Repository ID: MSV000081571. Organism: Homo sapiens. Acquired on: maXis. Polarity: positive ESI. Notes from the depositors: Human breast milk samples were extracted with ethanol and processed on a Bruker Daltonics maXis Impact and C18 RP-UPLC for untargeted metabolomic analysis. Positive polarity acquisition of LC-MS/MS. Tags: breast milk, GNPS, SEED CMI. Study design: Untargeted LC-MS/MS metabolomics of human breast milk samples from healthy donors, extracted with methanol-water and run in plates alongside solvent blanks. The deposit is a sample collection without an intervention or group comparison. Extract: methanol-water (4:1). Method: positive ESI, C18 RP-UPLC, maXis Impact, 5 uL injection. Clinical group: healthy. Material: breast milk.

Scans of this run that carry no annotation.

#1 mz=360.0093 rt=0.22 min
strong (>30%): 97.0273 145.0498 170.9964 182.0336 191.0384 200.0440 261.0297 279.0378
medium (5-30%): 98.9780 101.0088 116.9842 127.0378 146.0505 152.0247 153.0074 158.9979 161.0101 161.0271 164.0233 170.0358 177.0052 179.0184 201.0076 203.0186 219.0210 237.0284 280.0546 321.0475

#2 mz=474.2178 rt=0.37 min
strong (>30%): 132.1011
medium (5-30%): 86.0972 133.1026 145.0483 163.0601
weak (<5%): 85.0292 91.0408 132.0682

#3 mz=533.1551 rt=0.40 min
strong (>30%): 191.0387 272.0650 353.0909 362.0954
medium (5-30%): 182.0331 200.0429 261.0283 263.0592 279.0380 281.0708 321.0511 344.0846 363.0577 363.0989 381.0694
weak (<5%): 161.0273 332.0823

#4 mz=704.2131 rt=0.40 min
strong (>30%): 362.0963 365.1056
medium (5-30%): 163.0601 325.1130 353.0912 366.1078
weak (<5%): 145.0492 363.1000

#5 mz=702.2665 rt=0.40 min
strong (>30%): 163.0598 362.0965
medium (5-30%): 145.0489 272.0648 281.0706 325.1135 343.1235 353.0917 363.0976 365.1037
weak (<5%): 85.0277 127.0387 164.0637 263.0589 326.1168

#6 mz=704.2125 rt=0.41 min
strong (>30%): 365.1053
medium (5-30%): 163.0601 353.0915 362.0965 366.1096
weak (<5%): 145.0491 325.1133

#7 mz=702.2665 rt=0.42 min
strong (>30%): 163.0599 362.0968
medium (5-30%): 145.0496 272.0657 281.0709 325.1141 343.1249 353.0920 363.0989 365.1048
weak (<5%): 91.0395 127.0390 263.0608

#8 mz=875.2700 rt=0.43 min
strong (>30%): 362.0966
medium (5-30%): 363.0991 533.1548
weak (<5%): 353.0939 533.6559

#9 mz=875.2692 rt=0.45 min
strong (>30%): 362.0971
medium (5-30%): 363.0993 533.1529
weak (<5%): 353.0916 533.6585

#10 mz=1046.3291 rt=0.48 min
strong (>30%): 362.0971 533.1546
medium (5-30%): 325.1153 363.0990 365.1051 533.6575 534.1567
weak (<5%): 163.0592 343.1228

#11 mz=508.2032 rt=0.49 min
strong (>30%): 120.0806 166.0864
medium (5-30%): 121.0825 149.0590 167.0869 365.1056
weak (<5%): 131.0528 138.0520 145.0502 163.0602 279.0349 353.0932

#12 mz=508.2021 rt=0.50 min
strong (>30%): 120.0799 166.0861
medium (5-30%): 121.0839 131.0490 145.0503 149.0573 167.0900 365.1045

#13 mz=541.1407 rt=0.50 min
strong (>30%): 277.0003 337.0256 397.0441
medium (5-30%): 91.0422 97.0258 145.0478 174.9662 198.9662 216.9740 234.9858 253.0088 271.0421 275.0016 278.0023 289.0136 295.0087 301.0044 307.0079 349.0248 355.0298 361.0743 370.0845 371.0859 379.0284 380.0411 395.0486 398.0462 415.0507

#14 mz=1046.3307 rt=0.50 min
strong (>30%): 362.0959 533.1552
medium (5-30%): 163.0583 325.1107 363.1017 365.1062 533.6555 534.1592
weak (<5%): 343.1262 364.0917

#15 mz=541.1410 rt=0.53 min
strong (>30%): 276.9995 379.0340 397.0442
medium (5-30%): 85.0326 97.0289 145.0467 163.0226 163.0590 174.9693 198.0266 198.9749 200.0542 210.9693 234.9873 271.0439 279.0351 287.0330 295.0095 296.0161 300.9981 319.0081 337.0194 339.0214 349.0270 353.0898 365.1034 370.0952 415.0516

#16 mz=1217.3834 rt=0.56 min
strong (>30%): 362.0976 533.1526 533.6554
medium (5-30%): 163.0589 325.1135 343.1291 360.1506 363.0970 365.1039 366.1067 534.1562 704.2113 704.7091
weak (<5%): 364.0939 534.6580 535.1525 705.2287 876.2938

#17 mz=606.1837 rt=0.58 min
strong (>30%): 362.0963
medium (5-30%): 182.0349 191.0401 192.0400 195.0225 200.0449 207.0199 263.0567 264.0761 267.0026 267.0616 272.0734 274.0644 279.0424 280.0771 281.0677 284.0681 287.0175 307.0337 336.1007 338.0508 353.0836 354.1070 364.0948 365.1074 366.1349 435.1249 466.1588

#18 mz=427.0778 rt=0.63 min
strong (>30%): 261.0289 279.0387
medium (5-30%): 98.9750 119.9505 140.9851 146.9964 152.9862 158.9992 161.0125 161.0342 170.9976 177.0063 189.0090 191.0423 201.0023 203.0149 207.0281 213.0075 214.0125 219.0231 237.0240 262.0263 280.0463 297.0545 305.1005 321.0517 344.0952 362.0948

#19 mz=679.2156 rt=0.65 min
strong (>30%): 365.1067
medium (5-30%): 337.1046 366.1120
weak (<5%): 261.0322 483.1109

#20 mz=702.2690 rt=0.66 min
strong (>30%): 362.0973
medium (5-30%): 145.0482 163.0594 272.0665 325.1172 353.0910 363.0974 365.1062
weak (<5%): 263.0571 281.0652 321.0532 343.1233

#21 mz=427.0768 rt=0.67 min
strong (>30%): 219.0179 261.0287 279.0379
medium (5-30%): 98.0685 124.0287 143.0128 165.0023 170.9978 172.0030 177.0337 185.0186 189.0077 194.9946 201.0080 203.0202 210.0164 213.0365 237.0294 237.0708 243.0161 255.0369 262.0299 266.9761 297.0516 321.0470 362.0967 366.1034 367.0503

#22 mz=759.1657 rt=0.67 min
strong (>30%): 279.0352 321.0482 435.0580 483.0996 603.1445
medium (5-30%): 179.0361 261.0340 310.0103 314.0309 322.0553 340.0203 357.0391 362.0970 391.0431 393.0785 405.0073 417.0494 419.0436 436.0634 437.0494 441.0906 449.0406 451.0601 484.1103 541.5129 544.1179 604.1472 605.1396

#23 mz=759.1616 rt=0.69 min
strong (>30%): 279.0412 321.0529 417.0508 435.0604 483.1038
medium (5-30%): 163.0639 261.0276 297.9739 333.0363 365.1098 381.0697 418.0505 419.0366 436.0619 437.0456 437.0869 469.0094 484.1015 485.1191 507.1305 513.1069 543.1320 603.1392 604.1435
weak (<5%): 145.0476 203.0220 309.0402 423.0807

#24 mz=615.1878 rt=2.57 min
strong (>30%): 337.1035
medium (5-30%): 301.0710 302.0739 338.1061
weak (<5%): 339.1146

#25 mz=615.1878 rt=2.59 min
strong (>30%): 337.1029
medium (5-30%): 301.0738 338.1040 339.1123

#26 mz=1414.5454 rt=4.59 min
strong (>30%): 183.1484 211.1436 310.2116 423.2980 552.3109 1361.2651 1414.5509
medium (5-30%): 185.1628 213.1645 226.1181 311.2154 324.2280 354.1780 395.3042 424.2962 425.2583 453.2529 509.3158 553.3201 682.3657 862.4855 894.0282 975.5999 1143.6602 1308.9821 1361.5122 1362.0107 1362.2648

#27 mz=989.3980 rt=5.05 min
strong (>30%): 183.1493 211.1450 226.1178 354.1780 624.3730
medium (5-30%): 101.0692 115.0855 198.1244 205.1196 233.1289 245.1245 257.1224 323.1686 327.1675 436.2573 453.2519 470.2489 507.2201 511.2905 552.3135 598.3044 626.3773 640.3798 697.3716 753.4330 862.4804 893.4872 955.7852

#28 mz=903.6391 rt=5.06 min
strong (>30%): 183.1492 211.1443 226.1194
medium (5-30%): 84.0425 110.0717 120.0825 126.0619 198.1304 199.1834 201.1274 217.1376 228.1378 240.1051 252.1326 323.1731 339.2045 354.1752 357.1845 388.1597 436.2604 452.2824 507.2211 535.3553 568.3415 578.2985 616.3634 719.3990 863.4708

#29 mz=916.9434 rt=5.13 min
strong (>30%): 183.1488 198.1227 211.1449 226.1187 323.1717 327.1683 354.1761 511.2888 624.3683 640.3724
medium (5-30%): 110.0730 129.1010 226.1537 227.1198 245.1299 280.1656 309.1552 325.1889 397.2252 436.2510 444.2400 507.2220 533.3083 584.3352 640.8799 697.3734 753.4453 862.4740

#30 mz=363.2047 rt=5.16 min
strong (>30%): 237.1012
medium (5-30%): 183.0694 201.0784 219.0891 238.1067 255.1090
weak (<5%): 220.0963

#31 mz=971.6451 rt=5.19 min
strong (>30%): 155.1176 183.1489 203.1218 211.1446 226.1185 323.1713 327.1660 354.1749 436.2548 624.3706
medium (5-30%): 169.1322 184.1521 197.1259 198.1248 231.1196 257.1271 325.1899 356.1911 511.2860 525.3360 552.3162 598.3013 604.8284 625.3643 663.4088 697.3665 836.5137 862.4661

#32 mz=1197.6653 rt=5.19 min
strong (>30%): 183.1499 200.1366 211.1429 226.1188 268.1295 286.1408 323.1679 339.2036 381.2114 399.2252 436.2526 624.3712 1144.6483
medium (5-30%): 226.1520 324.1743 371.2263 382.2186 448.2362 470.2357 511.2780 512.2826 598.3093 697.3737 909.8352 945.5063 979.8687 1060.5846 1143.6458

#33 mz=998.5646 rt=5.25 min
strong (>30%): 110.0708 183.1486 211.1429 226.1189 268.1302 286.1367 323.1720 354.1796 436.2606
medium (5-30%): 115.0875 226.1566 280.1613 327.1648 372.1534 381.2092 399.2236 436.2192 453.2439 493.2792 507.2161 533.3088 598.3068 624.3651 697.3771 812.4411 862.4866 873.5554 874.5613

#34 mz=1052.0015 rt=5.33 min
strong (>30%): 183.1496 226.1179
medium (5-30%): 84.0452 155.1179 169.1315 198.1244 203.1231 211.1472 226.1532 231.1213 257.1252 280.1681 325.1935 334.1825 354.1766 408.2487 425.2912 436.2574 437.2530 437.2949 440.2513 448.2314 511.2892 572.3171 624.3681 625.3690 697.3674 946.5474

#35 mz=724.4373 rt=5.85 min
strong (>30%): 437.1921 438.1924
medium (5-30%): 173.0135 204.9604 259.8911 328.2395 339.2125 340.9783 391.0481 432.0783 437.3564 439.2026 458.9222 475.0217 475.7907 484.8961 499.0420 503.1716 523.9955 554.2007 573.0080 577.3510 584.0010 631.4907 636.9948 669.8428 683.0286 690.4002

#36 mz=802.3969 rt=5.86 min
strong (>30%): 337.2733
medium (5-30%): 220.0374 338.2758 556.3025
weak (<5%): 138.0633 152.0723 221.0401 250.0456 268.0582 586.3038

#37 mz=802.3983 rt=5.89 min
strong (>30%): 220.0342 337.2739
medium (5-30%): 250.0451 338.2776 430.1093 556.3090 557.3047
weak (<5%): 126.9464 142.0217 188.0894 217.0857 243.1539 285.9945 286.0634 304.9639 310.2408 324.1768 339.2806 346.9731 438.1941 478.2883 487.2233 491.9753 567.3112 587.3138

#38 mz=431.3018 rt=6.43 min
strong (>30%): 112.0282 149.0107 167.0223 223.0494 275.1525 293.1624 294.1920 331.1800 349.1893
medium (5-30%): 95.0880 109.1006 112.9928 131.0011 183.1772 185.0332 185.0708 203.1124 212.1194 227.0366 239.1313 257.1409 257.2076 258.1420 276.1612 329.1940 332.1836 350.1989 353.1836

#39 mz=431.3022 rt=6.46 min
strong (>30%): 149.0128 167.0219 203.1101 223.0489 275.1533 293.1633 294.1947 331.1802 349.1913
medium (5-30%): 109.1000 112.0284 131.0007 183.1730 185.0323 212.1148 224.0528 239.1289 257.1425 257.2090 276.1540 294.6942 332.1773 350.1976 367.2037
weak (<5%): 112.9890 175.0332 258.1453 333.1843

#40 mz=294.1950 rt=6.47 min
strong (>30%): 167.0231 275.1533
medium (5-30%): 95.0863 112.0276 119.0010 131.0027 149.0121 153.0075 185.0296 223.0471 239.1305 257.1453 276.1570
weak (<5%): 95.1042 98.9800 100.9915 109.1095 125.1245 167.0542 175.1902 183.1757 240.1330 258.1515 279.1505

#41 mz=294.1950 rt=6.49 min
strong (>30%): 131.0021 149.0110 167.0235 257.1416 275.1512
medium (5-30%): 95.0776 112.9915 116.9850 132.1077 133.0054 133.9730 136.9361 150.0126 153.0056 153.0378 178.0760 190.9632 201.1817 223.0459 239.1343 244.1285 257.2180 258.9258 266.1372 276.1152 276.1531
weak (<5%): 201.8685 239.1914

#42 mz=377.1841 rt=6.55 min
strong (>30%): 275.1529 293.1632
medium (5-30%): 112.0235 115.9551 133.0420 133.9639 164.9842 166.9878 176.9862 178.9389 192.9744 203.1164 227.0152 239.1316 240.1372 257.1402 258.1542 268.9998 291.1331 305.1228 312.1807 313.1913 329.2027 349.1821 353.1993 358.1794 358.2347 377.1852

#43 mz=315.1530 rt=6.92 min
strong (>30%): 257.1417 275.1530
medium (5-30%): 105.0334 114.9529 118.9991 149.0598 193.0735 203.1008 211.1075 219.1738 239.1307 240.1393 251.1102 255.1122 271.0932 276.1662 277.1964 291.1276 293.1649 294.1595 309.1348 311.1668
weak (<5%): 106.9913 113.9748 118.9778 173.9911 215.0214 313.1512

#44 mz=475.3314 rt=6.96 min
strong (>30%): 275.1534
medium (5-30%): 239.1291 257.1413 276.1567 293.1650 311.1730
weak (<5%): 294.1684

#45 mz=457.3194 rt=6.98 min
strong (>30%): 275.1525 293.1647
medium (5-30%): 239.1310 257.1414 276.1556 277.1861 294.1691
weak (<5%): 258.1496 311.1772

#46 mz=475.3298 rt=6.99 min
strong (>30%): 275.1531 293.1638
medium (5-30%): 239.1306 257.1407 258.1416 276.1568 294.1691
weak (<5%): 273.1342 311.1805 341.2111 458.3312

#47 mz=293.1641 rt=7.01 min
strong (>30%): 239.1339 257.1445 275.1527 293.1634
medium (5-30%): 111.0138 258.1496 276.1620
weak (<5%): 108.0837 155.0674 164.9839 184.0944 218.0434 236.0980 240.1308

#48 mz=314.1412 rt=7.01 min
strong (>30%): 149.0598 275.1518 293.1649
medium (5-30%): 105.0328 106.0413 108.9733 109.0228 116.9730 145.0120 148.9633 151.0235 175.0005 178.9770 184.1082 187.0081 189.0270 193.1566 215.0235 239.1376 257.1478 258.1455 265.1373 271.1015 275.3194 276.1556 277.1815 291.1236 311.1856

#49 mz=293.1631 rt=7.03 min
strong (>30%): 275.1541 293.1604
medium (5-30%): 239.1335 240.1398 257.1404 276.1525
weak (<5%): 125.9758 145.0994 155.9810 207.0625 214.0221 220.1730 258.1504

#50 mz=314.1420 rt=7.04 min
strong (>30%): 105.0358 257.1441 275.1530 293.1635
medium (5-30%): 97.1024 123.1184 134.9750 149.0617 161.0098 164.9806 165.0330 170.0604 219.1746 225.1202 239.1396 240.1361 241.1213 255.1149 258.0498 271.0996 272.1001 274.2683 275.3182 276.1602 291.1345 294.1683 309.1382 311.1680

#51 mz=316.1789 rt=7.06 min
strong (>30%): 275.1534 293.1631
medium (5-30%): 105.0346 149.0591 257.1412 258.1468 276.1614 279.2290 294.1662 311.1722
weak (<5%): 97.0676 109.1041 130.9863 153.0350 163.1175 183.0114 199.0256 233.1130 239.1324 255.1053 255.1592 258.0396 269.0765 269.0995 270.0844 275.2318 276.1968 277.1818
